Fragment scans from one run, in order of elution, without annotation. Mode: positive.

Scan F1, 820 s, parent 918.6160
Tall, above 33% of base peak: 918.606. Short, below 8%: 519.313; 467.350; 715.556; 515.471; 873.502; 144.082; 495.874; 901.716; 203.102.

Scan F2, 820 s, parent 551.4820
Tall, above 33% of base peak: 427.344; 109.098; 123.118; 83.087; 95.087. Medium, 8-33%: 297.278; 107.091; 123.130; 81.070; 101.117.

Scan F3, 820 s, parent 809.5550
Tall, above 33% of base peak: 809.553. Short, below 8%: 671.391; 426.196; 492.397; 566.474; 621.403; 356.287; 181.127; 227.202; 291.218.

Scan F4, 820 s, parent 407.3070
Tall, above 33% of base peak: 177.168; 123.112; 89.068; 97.106; 119.089; 154.057; 174.113; 167.995; 326.351; 231.218.

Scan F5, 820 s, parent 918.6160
Tall, above 33% of base peak: 918.609. Short, below 8%: 115.081; 328.147; 800.618; 574.496; 648.319; 821.523; 876.515; 175.132; 197.224.

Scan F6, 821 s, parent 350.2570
Tall, above 33% of base peak: 292.213; 165.136; 222.986; 293.137. Medium, 8-33%: 235.143; 251.167; 238.152; 247.130; 333.123; 151.070.

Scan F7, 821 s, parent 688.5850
Tall, above 33% of base peak: 281.249. Medium, 8-33%: 295.262; 688.590; 263.244; 313.280; 263.233; 282.249; 281.270; 313.267; 264.249.

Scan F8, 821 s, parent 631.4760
Tall, above 33% of base peak: 486.486; 414.307; 613.486; 595.428; 288.179; 141.131; 426.373; 614.523; 264.271; 531.478.

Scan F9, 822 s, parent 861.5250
Tall, above 33% of base peak: 861.519. Short, below 8%: 604.398; 827.680; 618.764; 407.297; 583.317; 510.314; 795.539; 521.497; 647.487.

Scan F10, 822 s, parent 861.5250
Tall, above 33% of base peak: 861.525. Short, below 8%: 493.405; 748.539; 152.113; 816.424; 111.084; 615.211; 354.316; 787.503; 806.479.

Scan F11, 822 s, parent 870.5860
Tall, above 33% of base peak: 825.562; 853.561; 854.567; 826.560. Medium, 8-33%: 854.539; 835.548. Short, below 8%: 612.429; 427.282; 741.477; 854.601.

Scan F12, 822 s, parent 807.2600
Tall, above 33% of base peak: 339.293; 427.287; 639.481; 225.074; 767.494; 723.469; 197.145; 761.128; 539.343; 518.457.

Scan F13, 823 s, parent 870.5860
Tall, above 33% of base peak: 825.560; 853.550; 826.565. Medium, 8-33%: 854.551. Short, below 8%: 807.554; 640.422; 612.420; 836.555; 427.275; 641.419.

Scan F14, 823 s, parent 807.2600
Tall, above 33% of base peak: 509.349; 381.274; 272.129; 679.451; 509.325. Medium, 8-33%: 437.379; 658.101; 692.418; 748.670; 769.508.

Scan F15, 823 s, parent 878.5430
Tall, above 33% of base peak: 878.542. Short, below 8%: 117.093; 484.355; 652.755; 194.125; 805.487; 637.783; 605.559; 749.995; 695.455.

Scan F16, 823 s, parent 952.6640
Tall, above 33% of base peak: 952.656; 853.555; 825.562; 854.562. Medium, 8-33%: 826.557; 854.538; 314.202; 740.468. Short, below 8%: 740.449; 855.560.

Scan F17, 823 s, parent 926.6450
Tall, above 33% of base peak: 926.646. Medium, 8-33%: 825.568; 827.587; 157.136; 755.508; 355.076; 74.095; 399.287; 854.540; 812.583.

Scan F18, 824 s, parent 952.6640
Tall, above 33% of base peak: 853.569; 825.543; 853.538; 854.547; 826.558; 825.573; 826.593; 640.413. Medium, 8-33%: 786.756; 612.418.

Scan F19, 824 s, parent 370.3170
Tall, above 33% of base peak: 370.316; 267.011. Medium, 8-33%: 123.091; 161.126; 354.244; 331.001; 189.162; 329.102; 147.119; 273.257.

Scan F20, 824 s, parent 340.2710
Tall, above 33% of base peak: 213.151; 285.168; 149.068; 282.099; 311.178; 323.190; 323.237; 283.133. Medium, 8-33%: 121.103; 200.154.

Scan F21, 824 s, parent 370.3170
Tall, above 33% of base peak: 370.314; 91.060; 221.195. Medium, 8-33%: 81.070; 199.017; 311.287; 278.000; 234.037; 361.204; 287.234.

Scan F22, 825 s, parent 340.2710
Tall, above 33% of base peak: 241.100; 228.082; 281.135; 199.128; 217.077; 239.085; 240.169; 130.160; 174.092; 239.269.

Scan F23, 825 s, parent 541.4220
Tall, above 33% of base peak: 471.352; 327.210; 191.147. Medium, 8-33%: 214.138; 451.396; 249.191; 471.285; 177.119; 437.966; 514.265.

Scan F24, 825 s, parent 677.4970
Tall, above 33% of base peak: 632.580; 543.003; 617.450; 375.232; 642.922; 279.093; 576.380; 659.632; 175.136; 579.390.

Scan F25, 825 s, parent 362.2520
Tall, above 33% of base peak: 171.116; 150.140; 291.115; 347.256; 150.131; 184.117; 185.144; 332.146; 177.059; 190.090.

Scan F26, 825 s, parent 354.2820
Tall, above 33% of base peak: 133.072; 336.223; 89.062; 95.088; 313.253; 189.151; 93.064; 188.150; 242.184; 312.935.

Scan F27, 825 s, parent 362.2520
Tall, above 33% of base peak: 247.147; 176.157; 327.189; 175.039; 90.091; 88.018; 134.097; 235.103; 151.150; 109.098.

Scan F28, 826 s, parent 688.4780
Tall, above 33% of base peak: 661.475; 688.476; 271.225; 169.066; 579.461; 177.125; 565.463; 630.507; 281.234; 662.426.

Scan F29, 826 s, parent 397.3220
Tall, above 33% of base peak: 397.328; 109.102; 97.100; 139.162; 138.135; 83.091; 83.086; 123.115; 126.134; 175.114.

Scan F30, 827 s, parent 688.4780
Tall, above 33% of base peak: 652.456; 503.287; 503.327; 311.302; 397.261; 387.333; 556.330; 652.086; 354.219. Medium, 8-33%: 288.207.

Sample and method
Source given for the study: cover crops
Study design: Root exudates of about 19 cover crop species were profiled by untapped LC-MS/MS in data-dependent acquisition mode. Each species has about three replicates, alongside pooled QC and blank samples. The design supports comparing exudate profiles between species.
Preparation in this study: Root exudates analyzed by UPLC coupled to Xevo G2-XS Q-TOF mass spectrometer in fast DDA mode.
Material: root exudate
Title: CoverCrop RootExudates LCMS/MS DDA
Keywords: cover crops
